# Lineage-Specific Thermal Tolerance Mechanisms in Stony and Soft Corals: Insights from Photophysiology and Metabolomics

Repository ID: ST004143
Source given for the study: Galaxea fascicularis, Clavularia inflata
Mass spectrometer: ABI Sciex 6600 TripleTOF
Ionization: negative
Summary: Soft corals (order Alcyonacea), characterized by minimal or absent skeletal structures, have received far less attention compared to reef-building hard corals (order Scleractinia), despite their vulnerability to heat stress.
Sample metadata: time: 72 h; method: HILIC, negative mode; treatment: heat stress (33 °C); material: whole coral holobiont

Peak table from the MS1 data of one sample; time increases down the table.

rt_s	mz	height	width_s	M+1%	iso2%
252	225.134	2.4e3	3	-	-
253	332.144	3.3e3	4	-	-
254	374.990	1.5e4	11	-	-
254	317.002	8.5e3	11	-	-
254	333.047	6.0e3	7	10	-
254	258.061	5.2e3	4	-	-
254	256.073	4.4e4	6	13	-
255	359.012	3.3e4	11	24	20
255	220.994	5.6e3	12	-	-
255	157.035	4.4e3	12	21	-
255	274.992	2.6e3	12	21	-
255	344.037	7.9e3	9	-	-
255	490.229	5.3e3	4	23	12
255	76.970	3.8e3	29	-	-
255	517.000	2.6e3	9	-	-
256	174.992	1.3e4	64	-	-
257	343.035	1.9e4	11	-	-
257	301.025	1.1e4	11	-	-
257	345.033	6.8e3	11	-	-
257	430.084	6.1e3	5	32	22
257	212.085	5.7e3	5	-	-
257	302.026	4.4e3	9	-	-
257	259.013	4.4e3	9	-	-
257	303.023	3.7e3	10	-	-
257	332.979	3.6e3	11	-	-
257	372.175	3.4e3	4	21	-
257	414.108	3.2e3	5	-	-
257	595.342	3.1e3	4	32	-
257	501.022	2.9e3	8	46	-
257	746.405	2.7e3	3	-	-
257	318.998	2.6e3	8	-	-
257	272.098	2.5e4	6	27	19
257	288.075	2.2e4	6	13	-
257	246.065	4.6e3	5	-	-
257	446.061	3.7e3	6	-	-
257	204.027	3.0e3	12	-	-
258	184.072	1.6e4	3	9	-
258	157.061	1.3e4	3	7	-
258	357.212	7.9e3	3	18	-
258	113.071	3.0e3	3	-	-
258	186.040	2.6e3	3	-	-
259	458.222	6.2e3	4	31	-
259	304.096	4.7e3	4	-	-
259	444.243	4.0e3	3	27	-
259	415.262	4.0e3	3	-	-
259	544.313	3.0e3	2	-	-
259	160.061	2.7e3	3	-	-
259	164.071	2.2e4	8	12	-
259	283.162	5.6e3	5	-	-
259	129.680	2.5e3	7	-	-
260	247.165	2.5e4	7	16	-
260	1112.719	3.9e4	4	63	29
260	410.248	1.4e4	5	21	-
260	102.055	9.1e3	6	5	-
260	919.473	3.7e3	6	-	-
260	1020.573	3.5e3	6	-	-
260	1137.652	2.8e3	5	80	44
261	646.389	1.1e4	5	27	-
261	227.139	3.9e3	11	-	-
261	116.071	3.5e3	8	-	-
261	1036.551	2.7e3	6	-	-
262	518.258	1.4e4	4	31	-
262	165.033	4.6e3	6	-	-
262	60.017	3.4e3	166	-	-
262	300.101	2.8e3	6	-	-
262	597.324	6.2e3	3	-	-
263	529.309	1.1e4	5	12	-
263	178.071	1.0e4	6	9	-
263	318.103	6.3e3	6	-	-
263	903.495	4.7e3	6	56	29
263	786.415	4.3e3	6	-	-
263	552.260	4.2e3	6	35	18
263	802.392	4.0e3	5	25	-
263	669.337	3.5e3	6	39	-
263	685.315	3.3e3	5	-	-
263	334.080	2.9e3	5	-	-
263	568.235	2.7e3	6	-	-
264	295.149	4.5e3	6	-	-
265	220.081	1.8e4	6	13	-
265	240.061	9.6e3	10	17	-
265	387.222	7.3e3	4	18	-
265	119.034	5.1e3	7	-	-
265	319.110	4.6e3	6	-	-
265	715.393	3.4e3	4	26	-
265	515.158	8.7e3	5	21	-
265	455.137	7.1e3	6	23	-
265	428.249	7.0e3	4	22	-
265	399.222	5.3e3	4	-	-
265	414.234	4.6e3	4	-	-
265	288.154	2.5e3	5	-	-
266	305.017	1.1e4	4	9	-
266	231.097	8.2e3	4	-	-
266	226.081	6.2e3	6	12	-
266	211.029	4.2e3	6	-	-
266	514.249	3.9e3	4	-	-
266	385.159	3.1e3	4	-	-
266	187.071	2.6e3	4	-	-
266	283.263	2.6e3	8	-	-
267	272.098	1.8e4	8	26	17
267	288.075	1.7e4	8	11	-
267	310.175	8.4e3	3	-	-
267	161.043	4.0e3	4	-	-
267	177.039	3.4e3	8	-	-
267	102.019	2.6e3	4	-	-
267	253.058	2.5e3	4	-	-
267	446.061	2.5e3	6	-	-
267	359.013	4.5e4	17	25	-
267	146.045	1.2e4	4	-	-
267	173.012	5.6e3	23	-	-
267	215.066	5.4e3	6	-	-
267	157.035	5.4e3	24	-	-
267	430.085	4.5e3	6	-	-
267	188.055	4.4e3	6	-	-
267	516.999	3.5e3	13	-	-
267	148.006	3.5e3	7	-	-
267	222.097	3.4e3	5	-	-
267	367.132	3.4e3	3	-	-
267	246.064	3.1e3	6	-	-
267	142.050	2.7e3	5	-	-
269	256.058	8.8e3	5	-	-
269	219.004	6.8e3	23	-	-
269	269.026	4.1e3	5	-	-
269	501.022	4.0e3	13	34	32
269	258.055	3.7e3	5	-	-
269	343.035	2.5e4	16	-	-
269	374.990	2.2e4	15	12	-
269	344.036	1.0e4	14	-	-
269	361.011	8.7e3	16	14	14
269	283.078	7.4e3	3	-	-
269	416.109	4.0e3	4	-	-
269	318.998	2.9e3	17	-	-
269	299.004	2.6e3	18	-	-
270	301.025	1.4e4	15	29	33
270	345.034	8.5e3	14	27	-
270	220.994	7.0e3	20	-	-
270	814.299	4.0e3	4	43	19
270	182.031	8.0e3	6	-	-
270	139.025	5.5e3	7	-	-
270	458.259	3.0e3	11	26	-
270	408.195	2.9e3	4	-	-
270	555.308	2.7e3	4	-	-
270	266.071	2.6e3	6	-	-
270	596.374	2.5e3	4	-	-
271	187.108	2.0e4	4	10	61
271	365.121	1.1e4	4	28	-
271	158.118	6.3e3	4	-	-
271	381.096	5.2e3	4	23	-
271	265.118	5.1e3	4	9	-
271	172.134	3.4e3	4	-	-
271	441.115	2.7e3	4	-	-
272	309.111	1.9e4	4	14	7
272	402.092	7.0e3	4	15	-
272	405.175	5.9e3	4	20	-
273	686.953	6.4e3	3	77	-
273	631.188	2.7e3	4	26	-
274	174.992	1.9e4	38	-	-
274	815.422	1.6e4	3	45	10
274	875.444	1.3e4	3	38	10
274	236.991	9.5e3	25	-	-
274	159.014	8.9e3	28	-	-
275	317.002	1.1e4	18	22	-
275	277.092	7.6e3	4	11	-
276	691.328	6.4e3	4	40	-
276	332.980	4.9e3	18	-	-
276	274.992	3.8e3	19	17	-
277	259.012	1.4e4	6	12	-
277	290.054	2.9e3	11	-	-
278	148.043	4.6e3	13	-	-
279	413.102	6.4e3	6	-	-
279	241.081	3.6e3	6	-	-
279	395.093	3.4e3	5	17	-
279	628.362	3.3e3	4	-	-
280	787.391	2.0e4	3	37	9
280	847.413	1.1e4	3	36	10
280	331.022	4.5e3	3	-	-
280	236.007	4.4e3	4	-	-
280	309.041	3.9e3	3	-	-
280	494.115	3.7e3	3	-	-
280	505.131	3.6e3	3	-	-
280	238.990	3.1e3	5	-	-
280	399.222	3.0e3	3	-	-
280	251.984	2.8e3	3	-	-
281	301.021	1.3e4	3	-	-
281	260.022	8.0e3	4	-	-
281	342.069	5.4e3	4	-	-
281	185.020	4.8e3	4	-	-
281	529.294	4.8e3	4	-	-
281	335.061	3.7e3	8	-	-
281	176.000	3.3e3	4	-	-
281	198.034	2.6e3	6	-	-
281	691.360	2.6e3	3	-	-
281	912.408	2.5e3	4	30	-
282	385.104	2.4e4	4	-	-
282	273.027	1.5e4	6	9	8
282	215.066	1.2e4	4	-	-
282	188.055	8.8e3	4	-	-
282	79.957	7.3e3	4	-	-
282	341.113	5.8e3	4	-	-
282	384.107	5.2e3	4	-	-
282	464.104	5.1e3	4	16	-
282	403.111	4.5e3	3	-	-
282	266.017	3.7e3	4	-	-
282	281.995	2.9e3	4	-	-
283	271.002	8.4e3	4	-	-
283	558.347	7.9e3	2	25	-
284	128.035	3.7e4	3	5	-
284	366.107	2.8e4	7	-	-
284	268.996	2.3e4	3	10	-
284	586.317	1.7e4	3	29	6
284	369.117	1.6e4	7	11	4
284	308.097	8.3e3	4	17	-
284	283.028	7.3e3	11	19	-
284	381.082	4.3e3	8	22	-
284	243.061	2.5e3	4	22	-
284	193.034	6.9e3	11	7	-
284	242.051	5.4e3	9	-	-
284	199.071	3.0e3	4	-	-
284	329.181	2.7e3	6	-	-
285	215.032	6.0e3	8	-	-
285	863.242	3.4e3	5	60	40
286	158.045	1.1e4	4	5	-
286	663.275	1.1e4	4	31	-
286	1185.658	5.6e3	3	-	-
286	363.072	4.7e3	6	-	-
287	218.102	5.2e3	6	-	-
287	531.240	4.6e3	3	-	-
287	114.935	4.0e3	91	-	-
287	206.048	2.7e3	3	-	-
289	295.059	2.8e4	4	11	7
289	181.070	4.8e3	9	-	-
289	680.316	2.6e4	3	36	6
289	443.153	1.9e4	7	13	-
290	415.218	3.8e3	4	-	-
290	433.058	3.4e3	7	-	-
290	148.007	2.8e3	10	-	-
290	329.182	2.6e3	4	-	-
291	61.988	3.7e4	32	-	-
291	464.186	3.6e4	3	24	5
291	245.113	3.0e4	4	11	-
291	499.212	2.6e4	3	20	-
291	429.123	1.6e4	4	20	-
291	175.024	1.0e4	5	-	-
291	518.153	8.2e3	6	-	-
291	395.105	8.1e3	6	20	-
291	177.039	7.7e3	7	-	-
291	141.016	6.6e3	35	-	-
291	411.080	6.5e3	6	-	-
291	670.421	6.4e3	4	-	-
291	147.029	6.0e3	5	-	-
291	402.142	5.9e3	5	15	-
291	359.191	5.4e3	5	-	-
291	427.191	5.4e3	4	-	-
291	279.088	5.0e3	7	-	-
291	417.082	4.6e3	5	24	-
291	258.083	4.6e3	8	26	22
291	433.153	4.4e3	5	-	-
291	173.092	3.9e3	3	-	-
291	589.184	3.8e3	4	27	-
291	611.161	3.8e3	4	57	-
291	274.060	3.6e3	6	-	-
291	398.127	3.4e3	6	-	-
291	327.092	3.2e3	7	-	-
291	519.244	3.0e3	6	-	-
291	431.137	2.8e3	7	-	-
291	335.083	3.7e4	6	20	16
291	179.055	3.6e4	12	-	-
291	237.090	2.0e4	3	9	-
291	351.062	1.6e4	6	-	-
291	161.045	1.2e4	6	-	-
291	275.069	1.2e4	6	-	-
291	416.213	1.1e4	4	-	-
291	491.187	1.0e4	3	-	-
291	252.294	9.4e3	5	-	-
291	529.163	9.3e3	4	33	-
291	768.278	8.4e3	4	-	-
291	500.142	7.6e3	6	-	-
291	434.163	6.6e3	5	44	-
291	235.079	5.3e3	6	-	-
291	407.162	5.1e3	5	-	-
291	242.033	4.9e3	3	-	-
291	144.030	4.8e3	6	-	-
291	253.884	4.0e3	4	-	-
291	288.118	3.8e3	4	-	-
291	143.035	3.8e3	6	-	-
291	301.101	3.0e3	4	-	-
291	501.154	2.9e3	5	-	-
291	392.138	2.8e3	5	-	-
291	299.097	2.6e3	6	-	-
292	769.276	3.6e4	5	28	7
292	116.071	3.0e4	8	6	-
292	440.143	2.9e4	7	-	-
292	265.147	2.8e4	9	14	7
292	370.170	1.3e4	5	16	-
292	695.240	1.2e4	6	27	11
292	567.383	5.0e3	4	-	-
292	353.017	3.3e3	7	-	-
292	777.262	3.1e3	6	-	-
292	389.202	3.0e3	5	-	-
292	89.024	2.8e3	12	-	-
292	312.122	2.7e3	6	-	-
292	694.243	3.2e3	5	-	-
293	469.166	4.6e4	4	23	-
293	505.143	2.5e4	4	23	25
293	755.391	7.5e3	4	37	10
293	180.065	6.6e3	8	-	-
293	303.063	3.2e3	4	-	-
294	442.146	2.6e4	8	-	-
294	188.056	1.0e4	4	-	-
294	357.065	7.2e3	9	-	-
294	139.032	4.5e3	5	-	-
294	183.023	4.2e3	5	-	-
294	375.186	3.4e3	5	-	-
294	242.095	3.2e3	4	-	-
294	219.174	3.0e3	93	-	-
294	446.094	2.7e3	4	-	-
294	345.177	2.6e3	12	-	-
295	556.308	2.9e3	4	-	-
295	315.167	2.9e3	7	-	-
296	268.093	1.6e4	5	-	-
296	367.026	3.7e3	3	-	-
296	460.238	2.7e3	4	-	-
296	358.196	2.7e3	3	-	-
296	581.250	7.7e3	3	-	-
296	474.217	6.7e3	3	26	-
296	917.431	6.0e3	4	44	-
296	890.413	5.5e3	3	-	-
296	854.436	5.2e3	3	42	-
296	400.218	3.6e3	3	-	-
296	373.133	3.0e3	4	-	-
297	119.034	1.6e4	4	-	-
297	247.062	1.6e4	3	-	-
297	367.137	1.4e4	6	16	-
297	381.119	1.2e4	3	-	-
297	246.066	4.1e3	3	-	-
297	617.174	3.1e3	4	34	-
297	380.122	2.8e3	3	-	-
297	307.082	2.8e3	3	-	-
297	402.114	7.0e3	6	-	-
297	233.047	5.8e3	3	-	-
297	223.007	5.1e3	4	-	-
297	430.228	2.6e3	11	-	-
297	383.101	2.6e3	6	-	-
298	405.196	1.0e4	4	26	-
299	429.133	4.1e4	6	17	-
299	295.117	3.6e4	5	16	2
299	456.290	6.9e3	6	31	-
299	251.127	5.5e3	4	16	-
299	487.248	3.2e3	6	-	-
299	250.143	2.6e3	68	-	-
299	158.044	2.4e3	5	-	-
300	235.039	3.8e3	4	-	-
301	677.316	4.1e3	2	-	-
301	351.096	3.1e3	3	-	-
301	315.037	2.5e3	5	-	-
301	331.088	2.9e3	6	-	-
302	449.201	5.8e3	4	22	-
302	474.116	2.9e3	4	-	-
302	372.212	3.9e3	4	-	-
303	114.055	1.4e4	7	3	-
303	244.092	8.5e3	3	-	-
303	642.415	4.2e3	4	31	-
303	193.071	3.7e3	4	-	-
303	415.125	2.5e3	4	-	-
304	612.369	3.9e4	4	-	-
304	648.345	1.5e4	4	33	36
304	353.987	9.6e3	3	-	-
304	515.281	5.3e3	4	-	-
304	272.070	4.6e3	5	-	-
304	878.521	4.6e3	4	50	-
304	223.081	4.6e3	4	-	-
304	260.106	3.8e3	10	-	-
304	163.060	3.8e3	4	-	-
304	525.199	4.3e3	3	-	-
304	649.345	4.1e3	5	-	-
304	629.330	3.9e3	2	31	-
305	624.195	3.2e4	4	30	11
305	274.103	1.7e4	3	11	-
305	230.076	3.2e3	3	-	-
306	265.055	2.4e4	10	12	-
306	304.032	1.5e4	4	8	-
306	642.179	6.9e3	2	26	9
306	487.248	3.4e3	4	19	-
306	259.012	2.5e3	4	-	-
307	441.138	4.5e3	5	20	-
307	300.155	3.9e3	7	-	-
307	679.303	4.1e4	4	34	7
307	313.112	1.3e4	7	10	-
307	335.084	2.9e3	6	15	-
307	291.065	2.5e3	7	-	-
308	405.113	1.4e4	4	17	-
308	813.408	6.9e3	4	37	7
308	441.141	5.5e3	6	16	-
308	441.090	5.2e3	4	17	31
309	200.092	3.8e3	4	-	-
309	321.165	3.0e3	3	-	-
309	465.133	2.6e3	4	-	-
309	316.087	1.3e4	7	12	-
309	245.150	1.1e4	4	9	-
309	289.068	7.1e3	7	-	-
309	515.176	6.4e3	5	13	-
